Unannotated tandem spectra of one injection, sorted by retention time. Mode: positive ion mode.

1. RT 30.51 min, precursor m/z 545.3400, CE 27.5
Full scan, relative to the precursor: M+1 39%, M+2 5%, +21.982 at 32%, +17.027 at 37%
# very strong
363.1725
# strong
307.1099,423.2304
# medium
65.9668,65.9688,90.9773,158.9645,232.9103,419.2355,479.2918

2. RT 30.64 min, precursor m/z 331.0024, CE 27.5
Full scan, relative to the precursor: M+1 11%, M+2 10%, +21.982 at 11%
# very strong
98.9847
# strong
80.9486,159.0420
# medium
174.9925,176.9896,178.9022
# weak
97.0079

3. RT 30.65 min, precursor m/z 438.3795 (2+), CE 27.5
# very strong
89.0604,133.0862,239.1493
# medium
66.1163,80.9486,90.9774,149.1173,151.0967,177.1124,216.9231

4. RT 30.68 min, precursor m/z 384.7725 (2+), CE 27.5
# very strong
102.0919
# strong
384.7726,585.3758
# medium
66.4123,81.0706,123.1173,202.1078,234.1782,284.1861,586.3791

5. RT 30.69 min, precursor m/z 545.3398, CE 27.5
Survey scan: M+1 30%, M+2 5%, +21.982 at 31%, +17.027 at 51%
# very strong
363.1725
# strong
307.1098,419.2356,423.2300
# medium
90.9773,158.9644,232.9103,433.2146,479.2925,489.2783

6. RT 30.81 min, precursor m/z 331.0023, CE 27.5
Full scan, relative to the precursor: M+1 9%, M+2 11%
# very strong
98.9847
# strong
159.0420
# medium
80.9486,174.9925,176.9895,178.9021

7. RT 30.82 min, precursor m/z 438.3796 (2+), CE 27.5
# very strong
89.0604,133.0862,239.1493
# medium
80.9486,90.9773,97.0066,149.1177,151.0968,177.1125,216.9230

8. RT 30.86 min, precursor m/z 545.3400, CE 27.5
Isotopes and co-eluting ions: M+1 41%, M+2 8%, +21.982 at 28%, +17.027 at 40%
# very strong
363.1722
# strong
307.1097,419.2353,423.2300
# medium
65.9683,90.9772,158.9644,232.9105,433.2142,489.2784

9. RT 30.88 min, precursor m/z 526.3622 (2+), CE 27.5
# very strong
102.0919,133.0862
# strong
89.0603,177.1124,327.2018,526.3618,868.5536
# medium
123.1172,202.1078,375.7675

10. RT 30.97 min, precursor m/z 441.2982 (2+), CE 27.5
# very strong
441.2983
# medium
66.4144,102.0918,315.1570,334.7279
# weak
66.4123,80.9484,97.0071,123.1170,216.1233

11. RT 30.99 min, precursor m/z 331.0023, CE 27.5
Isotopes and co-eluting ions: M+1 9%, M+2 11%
# very strong
98.9847
# strong
80.9485,159.0420
# medium
174.9925,176.9895,178.9023

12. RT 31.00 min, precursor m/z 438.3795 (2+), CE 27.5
# very strong
89.0603,133.0862,239.1493
# medium
65.9736,80.9485,90.9771,149.1176,151.0967,177.1125,216.9231

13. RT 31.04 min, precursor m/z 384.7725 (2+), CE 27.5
# very strong
102.0919
# strong
65.6427,384.7728,585.3760
# medium
62.0609,123.1172,202.1080,234.1779,284.1863,586.3802

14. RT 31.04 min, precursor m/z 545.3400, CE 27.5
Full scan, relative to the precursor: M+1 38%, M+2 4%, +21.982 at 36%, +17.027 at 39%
# very strong
363.1725
# strong
307.1099,419.2353,423.2302
# medium
90.9773,158.9643,232.9102,300.8982,433.2147,479.2932

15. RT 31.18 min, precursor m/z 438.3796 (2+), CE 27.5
# very strong
89.0604,133.0863,239.1494
# strong
65.9724,80.9486,177.1125
# medium
90.9773,107.9673,149.1175,216.9235

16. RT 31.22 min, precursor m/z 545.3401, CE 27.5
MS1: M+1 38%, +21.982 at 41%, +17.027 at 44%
# very strong
363.1725
# strong
307.1098,419.2356,423.2308
# medium
90.9773,158.9644,226.9525,232.9106,433.2140,479.2935

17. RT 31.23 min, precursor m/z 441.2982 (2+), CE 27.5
# very strong
441.2986
# medium
66.0689,97.0065,102.0919,315.1570,334.7284
# weak
123.1173,169.0004,216.1236,485.2870

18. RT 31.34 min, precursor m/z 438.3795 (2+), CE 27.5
# very strong
89.0603,133.0862,239.1492
# medium
66.4135,80.9486,90.9772,149.1176,158.9641,177.1125,216.9231

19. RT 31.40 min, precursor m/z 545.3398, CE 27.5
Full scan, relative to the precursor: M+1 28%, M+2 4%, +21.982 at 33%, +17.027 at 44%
# very strong
363.1725
# strong
307.1099,419.2347,423.2304
# medium
90.9773,158.9643,232.9101,300.8986,433.2151,479.2921

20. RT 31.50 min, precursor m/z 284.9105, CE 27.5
# very strong
63.0005,80.9486,98.9848,125.0002,160.9768,222.9693
# strong
62.9826,90.9773
# medium
81.0109,221.0345

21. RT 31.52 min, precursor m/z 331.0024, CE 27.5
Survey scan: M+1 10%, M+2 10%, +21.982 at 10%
# very strong
98.9848
# strong
159.0420
# medium
80.9486,174.9926,176.9896,178.9023

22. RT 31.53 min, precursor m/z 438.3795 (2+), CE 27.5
# very strong
89.0604,133.0863,239.1493
# medium
80.9486,90.9773,107.9673,151.0967,158.9646,177.1124,216.9230

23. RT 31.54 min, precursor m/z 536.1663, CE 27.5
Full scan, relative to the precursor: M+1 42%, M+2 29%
# very strong
299.0623
# strong
167.0559
# medium
80.9485,91.0580,209.1028,239.0949,341.1098,344.9770,359.0287,415.0374

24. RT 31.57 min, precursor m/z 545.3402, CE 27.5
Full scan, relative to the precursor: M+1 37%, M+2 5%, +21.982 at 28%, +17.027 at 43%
# very strong
363.1727
# strong
307.1099,419.2354,423.2304
# medium
90.9773,97.0076,158.9644,232.9106,251.0476,479.2928

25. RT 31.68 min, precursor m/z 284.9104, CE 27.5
# very strong
63.0004,80.9486,98.9847,125.0002,160.9768,222.9692
# strong
62.9826,90.9773
# medium
81.0109,221.0344

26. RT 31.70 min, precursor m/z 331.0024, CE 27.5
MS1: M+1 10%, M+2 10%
# very strong
98.9848
# strong
159.0420
# medium
80.9486,174.9925,176.9895,178.9023
# weak
97.0069

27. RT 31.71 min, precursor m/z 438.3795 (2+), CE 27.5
# very strong
89.0604,133.0863,239.1493
# strong
65.9731
# medium
80.9487,90.9773,107.9674,149.1175,177.1125,216.9230

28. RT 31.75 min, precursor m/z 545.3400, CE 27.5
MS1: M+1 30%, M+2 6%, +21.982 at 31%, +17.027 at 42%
# very strong
363.1725
# strong
307.1097,423.2306
# medium
90.9773,158.9645,232.9106,367.1677,419.2353,433.2157,479.2941

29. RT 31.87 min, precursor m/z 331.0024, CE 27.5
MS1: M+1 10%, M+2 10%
# very strong
98.9848
# strong
159.0420
# medium
80.9486,174.9925,176.9897,178.9022

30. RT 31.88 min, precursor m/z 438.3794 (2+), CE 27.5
# very strong
89.0604,133.0862,239.1493
# medium
66.4123,80.9486,90.9772,107.9673,149.1176,177.1125,216.9232

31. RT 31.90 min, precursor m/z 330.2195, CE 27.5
# very strong
98.9848,215.0836
# strong
159.0420,275.1411
# medium
80.9485,91.0548,159.0209,174.9926,178.9022,271.1462

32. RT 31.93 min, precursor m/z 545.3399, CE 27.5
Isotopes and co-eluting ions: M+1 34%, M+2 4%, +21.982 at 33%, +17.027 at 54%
# very strong
363.1725
# strong
307.1098,423.2306
# medium
90.9773,158.9643,232.9104,251.0470,419.2353,433.2153,489.2778

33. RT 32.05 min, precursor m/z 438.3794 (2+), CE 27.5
# very strong
89.0604,133.0862,239.1493
# medium
66.4131,80.9486,90.9773,151.0968,177.1126,195.1232,216.9230

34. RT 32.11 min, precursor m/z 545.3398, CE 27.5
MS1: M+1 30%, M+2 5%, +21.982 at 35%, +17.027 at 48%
# very strong
363.1725
# strong
307.1100,423.2302
# medium
90.9773,158.9643,232.9102,300.8980,419.2355,433.2139,489.2770

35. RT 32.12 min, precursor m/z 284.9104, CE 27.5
# very strong
63.0005,80.9486,98.9847,125.0002,160.9768,222.9692
# strong
62.9826,90.9773
# medium
81.0109,221.0345

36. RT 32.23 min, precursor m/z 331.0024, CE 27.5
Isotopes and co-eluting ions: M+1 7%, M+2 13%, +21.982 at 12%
# very strong
98.9847
# strong
159.0420
# medium
80.9485,174.9925,176.9896,178.9021

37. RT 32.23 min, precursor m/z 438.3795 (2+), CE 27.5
# very strong
89.0604,133.0862,239.1493
# strong
177.1123
# medium
80.9486,90.9773,97.0066,107.9673,149.1174,216.9229

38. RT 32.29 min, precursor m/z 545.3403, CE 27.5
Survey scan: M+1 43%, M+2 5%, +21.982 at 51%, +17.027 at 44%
# very strong
363.1725
# strong
307.1098,419.2354,423.2306
# medium
90.9773,158.9643,232.9107,300.8982,433.2137,479.2931

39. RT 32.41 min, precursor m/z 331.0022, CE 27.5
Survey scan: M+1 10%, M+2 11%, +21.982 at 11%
# very strong
98.9847
# strong
159.0420
# medium
65.9727,80.9486,174.9924,176.9895,178.9023

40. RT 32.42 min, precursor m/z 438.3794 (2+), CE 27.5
# very strong
89.0604,133.0862,239.1492
# strong
65.8736
# medium
80.9486,90.9773,97.0074,177.1125,195.1235,216.9233

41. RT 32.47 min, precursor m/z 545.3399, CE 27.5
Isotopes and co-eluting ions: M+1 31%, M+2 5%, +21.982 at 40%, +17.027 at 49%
# very strong
363.1724
# strong
307.1098,419.2352,423.2302
# medium
90.9773,158.9643,226.9516,232.9105,433.2142,479.2932

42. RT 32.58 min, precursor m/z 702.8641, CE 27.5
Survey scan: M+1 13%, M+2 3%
# very strong
226.9520
# strong
158.9644
# medium
90.9772,362.9271

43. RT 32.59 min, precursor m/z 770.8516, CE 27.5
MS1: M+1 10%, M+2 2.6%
# very strong
226.9519
# medium
90.9772,158.9644,362.9269

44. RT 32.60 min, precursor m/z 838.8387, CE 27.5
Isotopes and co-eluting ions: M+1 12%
# very strong
226.9519
# strong
362.9269
# medium
90.9771,158.9644,294.9393,430.9147

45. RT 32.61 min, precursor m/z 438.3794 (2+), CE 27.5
# very strong
89.0604,133.0862,239.1492
# strong
66.1575
# medium
66.1555,97.0079,149.1175,151.0968,177.1122,195.1232

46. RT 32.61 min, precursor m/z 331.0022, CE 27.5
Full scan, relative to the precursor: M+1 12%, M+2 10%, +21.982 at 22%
# very strong
98.9847
# strong
159.0419
# medium
80.9485,97.0074,174.9924,176.9894
# weak
215.0835

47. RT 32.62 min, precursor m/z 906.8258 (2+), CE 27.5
# very strong
226.9518,362.9268
# strong
430.9146
# medium
158.9643,294.9393,498.9020,566.8898

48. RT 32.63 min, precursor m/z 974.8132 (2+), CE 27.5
# very strong
226.9518,362.9268,430.9146
# medium
158.9643,294.9394,498.9023,566.8898
# weak
634.8773,702.8645

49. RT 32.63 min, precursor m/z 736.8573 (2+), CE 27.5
# very strong
226.9518
# strong
158.9644,362.9268,430.9147
# medium
294.9393,498.9022

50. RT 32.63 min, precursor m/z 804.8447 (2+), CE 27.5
# very strong
226.9518
# strong
158.9643,362.9267,430.9146
# medium
294.9395,498.9024,566.8895

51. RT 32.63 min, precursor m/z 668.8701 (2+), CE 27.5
# very strong
226.9518
# strong
158.9644,362.9267
# medium
294.9393,430.9145

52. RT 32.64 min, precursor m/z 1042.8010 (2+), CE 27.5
# very strong
226.9518,362.9269,430.9147
# strong
498.9023
# medium
158.9643,294.9395,566.8899,634.8771,702.8644
# weak
770.8525

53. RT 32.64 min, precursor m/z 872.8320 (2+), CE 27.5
# very strong
226.9518,430.9148
# strong
158.9644,362.9269
# medium
294.9395,498.9023,566.8900,634.8772,702.8649

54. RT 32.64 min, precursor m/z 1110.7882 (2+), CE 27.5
# very strong
226.9518,362.9268,430.9146
# strong
498.9021
# medium
158.9643,294.9394,566.8898,634.8770,702.8646,770.8521

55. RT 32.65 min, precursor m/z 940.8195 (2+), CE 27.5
# very strong
226.9518,430.9146
# strong
158.9644,362.9267,498.9022,566.8895
# medium
294.9396,634.8769,702.8641,770.8516

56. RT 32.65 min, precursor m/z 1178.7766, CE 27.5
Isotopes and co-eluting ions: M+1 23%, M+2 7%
# very strong
226.9518,362.9268,430.9146
# medium
90.9771,158.9643,294.9393,498.9023,566.8899
# weak
634.8774,702.8649

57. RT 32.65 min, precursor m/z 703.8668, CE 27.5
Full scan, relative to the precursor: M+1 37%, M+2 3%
# very strong
226.9518
# strong
90.9772,158.9643,227.9552
# medium
362.9270
# weak
97.0082,159.9677

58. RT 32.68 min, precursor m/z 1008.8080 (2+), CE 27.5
# very strong
226.9518,430.9146
# strong
158.9644,362.9268,498.9023,566.8894,702.8647
# medium
294.9397,634.8766,770.8513

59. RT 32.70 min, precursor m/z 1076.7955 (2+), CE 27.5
# very strong
226.9518,430.9146
# strong
158.9644,362.9270,498.9020,566.8898,634.8774,702.8645
# medium
770.8517,838.8393

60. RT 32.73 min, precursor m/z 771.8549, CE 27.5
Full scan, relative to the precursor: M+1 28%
# very strong
226.9518
# strong
158.9644,227.9551
# medium
66.0784,66.0804,90.9772,97.0065,294.9401,362.9262,363.9301

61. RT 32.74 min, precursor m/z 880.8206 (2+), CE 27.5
# very strong
226.9518,242.9258,430.9147
# strong
158.9644,362.9269,446.8886,498.9023
# medium
174.9382,378.9010,566.8903

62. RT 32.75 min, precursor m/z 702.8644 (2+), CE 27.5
# very strong
226.9519
# medium
158.9644,362.9268
# weak
294.9395,430.9148

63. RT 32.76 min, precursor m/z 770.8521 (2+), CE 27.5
# very strong
226.9519
# strong
362.9268
# medium
158.9643,294.9394,430.9146

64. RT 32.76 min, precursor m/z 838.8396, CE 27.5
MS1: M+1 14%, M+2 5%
# very strong
226.9519
# strong
362.9269
# medium
90.9771,158.9643,294.9395,430.9149

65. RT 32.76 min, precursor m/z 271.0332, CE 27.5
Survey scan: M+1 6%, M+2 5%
# very strong
135.0032
# strong
159.0211
# medium
57.0707,97.0077,110.0093,171.0631
# weak
83.0862,89.1074,215.0828

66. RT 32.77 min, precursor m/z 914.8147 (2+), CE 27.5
# very strong
226.9518,430.9147
# strong
158.9646,242.9258,362.9266,498.9022,566.8913
# medium
378.9019,446.8892,702.8658

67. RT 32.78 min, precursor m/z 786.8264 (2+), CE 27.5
# very strong
242.9259
# strong
226.9518
# medium
158.9642,174.9384,310.9127,362.9268,378.9010,430.9150
# weak
446.8903

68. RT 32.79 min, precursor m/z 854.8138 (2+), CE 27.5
# very strong
226.9518,242.9259
# strong
378.9010
# medium
174.9383,310.9129,362.9267,430.9157,446.8894
# weak
158.9639

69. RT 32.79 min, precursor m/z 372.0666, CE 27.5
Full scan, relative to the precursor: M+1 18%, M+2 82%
# very strong
97.0055,97.0086,98.9848,103.0397
# strong
62.9039,95.0586,129.9509,174.9924,295.8045

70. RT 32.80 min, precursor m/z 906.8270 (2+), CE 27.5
# very strong
226.9518,362.9268
# strong
430.9146
# medium
158.9643,294.9394,498.9021

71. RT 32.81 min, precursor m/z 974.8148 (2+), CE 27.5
# very strong
226.9518,362.9268,430.9146
# medium
158.9644,294.9393,498.9014,566.8890

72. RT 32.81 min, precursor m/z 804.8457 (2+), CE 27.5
# very strong
226.9518
# strong
158.9643,362.9268,430.9143
# medium
294.9399,498.9028,566.8906
# weak
229.2011

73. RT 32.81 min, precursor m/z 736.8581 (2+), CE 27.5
# very strong
226.9518
# strong
158.9643,362.9268,430.9147
# medium
294.9390,498.9018

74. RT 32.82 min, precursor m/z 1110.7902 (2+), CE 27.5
# very strong
226.9518,362.9268,430.9146
# strong
498.9024
# medium
158.9643,294.9394,566.8895,634.8763,702.8652

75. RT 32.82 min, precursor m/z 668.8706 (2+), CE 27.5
# very strong
226.9519
# strong
97.0059,158.9645,362.9270,430.9147
# medium
97.0093,115.7011,228.8210,294.9393
# weak
1118.4139

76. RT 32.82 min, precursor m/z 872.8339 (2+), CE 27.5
# very strong
226.9518
# strong
158.9644,362.9266,430.9144
# medium
228.7961,242.9257,294.9396,498.9031,566.8913,634.8798

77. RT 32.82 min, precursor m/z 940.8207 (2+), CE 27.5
# very strong
226.9519
# strong
158.9643,362.9272,430.9152,498.9013
# medium
242.9259,294.9393,566.8898,634.8790,702.8657

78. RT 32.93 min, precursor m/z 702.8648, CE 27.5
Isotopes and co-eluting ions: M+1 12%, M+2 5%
# very strong
226.9519
# strong
158.9643
# medium
90.9772,362.9257
# weak
97.0078

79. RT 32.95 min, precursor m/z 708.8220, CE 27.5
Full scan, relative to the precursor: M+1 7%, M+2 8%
# very strong
66.0060,300.8956
# strong
97.0066,232.9081,368.8833
# medium
66.0041,90.9773,104.9480,164.9205,193.1826

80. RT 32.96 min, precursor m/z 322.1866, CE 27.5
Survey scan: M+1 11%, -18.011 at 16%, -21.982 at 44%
# very strong
97.0077
# strong
50.9359,64.0556,69.9406,79.0133,136.8337,157.0503,160.1124,293.0779,293.9394

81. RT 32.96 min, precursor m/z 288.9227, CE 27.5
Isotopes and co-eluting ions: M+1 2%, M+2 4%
# very strong
90.9773
# medium
97.0074,220.9348

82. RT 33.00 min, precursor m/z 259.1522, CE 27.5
# very strong
259.1523
# strong
154.9695
# medium
97.0081,111.0443,129.0547,235.9143
# weak
92.9637,147.0653,153.0982,247.7921

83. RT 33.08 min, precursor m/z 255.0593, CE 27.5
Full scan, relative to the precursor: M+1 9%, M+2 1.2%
# very strong
255.0591
# strong
97.0063,195.1384
# medium
57.0707,95.0860,107.0860,109.1018,121.1014,135.1170,237.1858

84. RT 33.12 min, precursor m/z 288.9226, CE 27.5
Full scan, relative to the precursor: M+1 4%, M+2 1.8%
# very strong
90.9773
# medium
220.9349

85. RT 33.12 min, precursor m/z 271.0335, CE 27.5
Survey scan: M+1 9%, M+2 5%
# very strong
97.0068,135.0032
# strong
57.0708,90.0536,197.2131
# medium
56.9654,64.9649

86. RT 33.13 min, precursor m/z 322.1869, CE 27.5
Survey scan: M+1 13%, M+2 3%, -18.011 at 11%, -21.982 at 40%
# very strong
66.0060
# strong
97.0067
# medium
85.0381,157.0495,180.8949

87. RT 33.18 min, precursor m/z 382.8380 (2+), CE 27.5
# very strong
65.9094,164.9208
# strong
284.8699
# medium
65.9076,97.0058,97.0089,419.0623,477.7278,685.7625,758.1780

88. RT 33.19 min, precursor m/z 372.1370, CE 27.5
# very strong
90.9773,97.0056,97.0089,98.9847
# strong
55.0634,58.9913,252.7247,292.1146,315.3851

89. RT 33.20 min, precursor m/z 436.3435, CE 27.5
# very strong
164.9209,232.9083,368.8225
# medium
90.9772,97.0059,97.0086,220.9350,300.8960,318.8458,360.8927

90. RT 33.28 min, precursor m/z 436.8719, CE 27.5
# very strong
164.9210,232.9082,368.8228
# strong
318.8452,360.8926
# medium
90.9772,97.0059,97.0091,300.8358,300.8954

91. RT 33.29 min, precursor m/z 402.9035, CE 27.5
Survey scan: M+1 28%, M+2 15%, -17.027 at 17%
# very strong
90.9773,220.9350
# strong
97.0071
# medium
116.9516,125.1448,132.1538,169.0311,213.8461,250.9070,313.3731

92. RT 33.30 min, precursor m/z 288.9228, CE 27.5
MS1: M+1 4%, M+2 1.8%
# very strong
90.9773
# medium
220.9349

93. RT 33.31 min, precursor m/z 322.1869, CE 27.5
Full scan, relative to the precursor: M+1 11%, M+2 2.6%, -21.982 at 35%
# very strong
66.0067
# strong
66.0047,97.0082,180.8949
# medium
101.0474,112.8647,157.0500

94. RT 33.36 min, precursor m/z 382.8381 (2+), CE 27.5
# very strong
164.9208
# strong
66.4120,284.8701
# medium
66.4094,66.4133,97.0070,262.8879,263.3913,344.9178,542.3155

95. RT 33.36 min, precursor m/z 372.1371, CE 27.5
# very strong
90.9772,97.0083,98.9847
# strong
59.9203,91.9951,98.0565,240.1054,245.7939,303.2719,327.0796

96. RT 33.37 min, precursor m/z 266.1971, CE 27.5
# very strong
87.0447,97.0084,101.0603,115.0759,161.0601,203.1069
# strong
59.0499,76.0143,90.9778,266.1947

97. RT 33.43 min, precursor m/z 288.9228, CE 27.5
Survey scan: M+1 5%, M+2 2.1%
# very strong
90.9773
# medium
220.9349

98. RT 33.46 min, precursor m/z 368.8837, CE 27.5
# very strong
164.9209,232.9081,318.8460,360.8925
# strong
90.9772,97.0079,300.8350,327.0787
# medium
143.8183,341.8612

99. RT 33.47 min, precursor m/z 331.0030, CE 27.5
# very strong
66.0492,98.9848
# strong
66.0473,159.0419,302.8684
# medium
80.9485,97.0061,97.0092,176.9897,237.0469

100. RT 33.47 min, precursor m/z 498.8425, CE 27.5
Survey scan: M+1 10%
# very strong
294.8790
# strong
164.9210,362.8666,430.7932
# medium
90.9773,97.0063,97.0086,147.9010,278.1112,433.1591

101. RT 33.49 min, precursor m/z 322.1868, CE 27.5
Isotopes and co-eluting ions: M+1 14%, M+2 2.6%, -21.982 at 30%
# very strong
66.0068
# strong
66.0049,97.0089,157.0500,187.0968
# medium
97.0057,143.0708

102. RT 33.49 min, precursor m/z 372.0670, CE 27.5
# very strong
97.0081,98.9848
# strong
60.0157,174.9923,229.9153,368.4480

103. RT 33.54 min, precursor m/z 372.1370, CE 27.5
# very strong
65.9723
# medium
90.9774,97.0058,97.0090,140.0553,142.8638,174.9926,196.9998,246.0700,318.3158

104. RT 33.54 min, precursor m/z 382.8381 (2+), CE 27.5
# very strong
164.9208
# strong
66.2889,284.8706
# medium
66.2870,97.0078,245.1804,261.6176,480.7144,686.4888,735.2018

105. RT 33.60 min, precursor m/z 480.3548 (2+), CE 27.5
# very strong
90.9773,97.0064,220.9352
# strong
97.0091,169.5146,302.8689,529.2220,662.1990,717.1689,856.4370

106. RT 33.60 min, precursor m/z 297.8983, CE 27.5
# very strong
97.0072
# strong
130.0348,152.1011,280.3388

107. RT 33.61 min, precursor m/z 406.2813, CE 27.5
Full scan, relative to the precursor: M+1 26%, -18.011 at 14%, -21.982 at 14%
# very strong
164.9209
# strong
97.0058,97.0087,262.8880
# medium
104.1180,142.9390,166.9164,265.1433,267.1592,286.8645

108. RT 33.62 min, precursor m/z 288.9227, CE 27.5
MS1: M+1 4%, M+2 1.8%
# very strong
90.9773
# medium
220.9350

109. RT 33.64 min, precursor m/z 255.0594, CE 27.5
# very strong
97.0078,195.1384,255.0592
# strong
57.0707,80.9487,81.0706,98.9847,109.1014,121.1016,149.1330

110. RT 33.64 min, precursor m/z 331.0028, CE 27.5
# very strong
98.9848
# strong
97.0073,159.0422,302.8683
# medium
80.9486,161.1092,176.9898,247.3134,321.2121

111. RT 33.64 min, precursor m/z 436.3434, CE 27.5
# very strong
164.9211,368.8227
# strong
90.9775,97.0061,232.9082,318.8459,360.8933
# medium
71.0863,149.0239,220.9350

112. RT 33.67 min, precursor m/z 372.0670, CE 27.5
# very strong
97.0057,97.0087,98.9848,327.0787
# strong
59.0704,64.0895,159.0421,174.9925,284.3083,294.0778

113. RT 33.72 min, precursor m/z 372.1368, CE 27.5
# very strong
66.0169
# strong
97.0062
# medium
90.9769,98.9847,105.9216,124.0519,174.9923,316.9287,327.0778

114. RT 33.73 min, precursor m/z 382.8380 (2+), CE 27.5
# very strong
65.7919,164.9208
# strong
284.8705
# medium
65.7938,97.0070
# weak
69.4905,267.9468,341.2619,615.7837,631.9413

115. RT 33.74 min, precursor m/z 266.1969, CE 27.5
# very strong
59.0500,87.0447,97.0085,101.0602,159.1170,161.0599
# strong
101.0967,115.0756,118.9826,203.1065

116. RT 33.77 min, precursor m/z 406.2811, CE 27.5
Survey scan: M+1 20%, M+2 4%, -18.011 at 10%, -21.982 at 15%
# very strong
97.0071,164.9208
# strong
82.9456,142.9390,262.8886

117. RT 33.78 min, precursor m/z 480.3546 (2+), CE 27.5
# very strong
90.9772,97.0059,97.0088,282.9053,757.7595
# strong
164.9207,300.9160,494.7052,520.4235,669.1038

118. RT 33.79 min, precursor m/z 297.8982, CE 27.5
# very strong
97.0064
# strong
97.0093,113.9465,131.0983,133.1687,251.8792,252.0651,284.0497

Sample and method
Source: Homo sapiens
Acquired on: Thermo Q Exactive Orbitrap
Study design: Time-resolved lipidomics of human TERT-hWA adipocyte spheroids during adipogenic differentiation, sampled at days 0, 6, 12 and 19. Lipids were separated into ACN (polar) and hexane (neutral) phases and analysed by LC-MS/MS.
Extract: hexane phase
Treatment: adipogenic differentiation cocktail
Time: day 12
Material: Adipocyte spheroids
Method: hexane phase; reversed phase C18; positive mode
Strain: TERT-hWA
Study: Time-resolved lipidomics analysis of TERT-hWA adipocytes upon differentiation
